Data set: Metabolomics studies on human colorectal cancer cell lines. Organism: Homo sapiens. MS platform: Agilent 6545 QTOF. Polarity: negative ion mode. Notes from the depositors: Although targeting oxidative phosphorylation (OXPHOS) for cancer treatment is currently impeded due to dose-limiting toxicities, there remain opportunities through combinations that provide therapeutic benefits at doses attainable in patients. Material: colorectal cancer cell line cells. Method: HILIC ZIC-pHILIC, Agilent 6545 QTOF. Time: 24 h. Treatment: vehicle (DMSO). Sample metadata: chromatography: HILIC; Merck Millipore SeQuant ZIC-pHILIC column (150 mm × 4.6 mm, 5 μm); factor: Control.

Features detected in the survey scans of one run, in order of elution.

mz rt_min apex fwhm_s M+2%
78.978 28.19 2.6e3 30 -
352.879 28.20 2.0e3 18 -
326.031 28.21 3.7e3 20 -
96.990 28.24 4.6e3 13 -
370.880 28.24 4.4e3 124 -
412.113 28.24 2.6e3 6 -
373.081 28.24 2.2e3 43 -
436.111 28.25 2.3e3 8 -
294.889 28.27 4.7e3 16 -
156.960 28.31 4.8e3 11 -
336.919 28.32 2.8e3 3 30
166.070 28.32 2.1e3 106 -
313.929 28.34 2.6e3 30 -
262.146 28.35 2.4e3 13 -
603.986 28.36 2.2e3 7 -
274.881 28.37 3.4e3 22 -
312.899 28.40 2.9e3 29 -
370.890 28.41 2.4e3 24 -
257.927 28.42 2.4e3 4 -
155.962 28.47 7.4e3 49 -
120.053 28.52 4.9e3 14 -
118.919 28.53 2.2e3 79 -
417.095 28.55 7.8e3 7 -
238.980 28.55 2.4e3 5 -
235.007 28.58 2.1e3 43 -
234.939 28.60 4.6e3 16 -
240.157 28.62 3.3e3 7 -
138.936 28.62 2.8e3 23 -
169.098 28.63 2.7e3 47 -
326.031 28.67 2.8e3 11 -
417.094 28.68 8.1e3 7 -
326.052 28.68 2.0e3 5 -
313.929 28.69 3.7e3 11 -
262.144 28.69 2.9e3 47 -
260.129 28.69 2.4e3 21 -
116.942 28.70 8.5e3 4 -
267.179 28.70 7.3e3 4 -
233.020 28.70 5.0e3 11 -
99.926 28.70 4.6e3 8 -
159.893 28.70 2.7e3 3 -
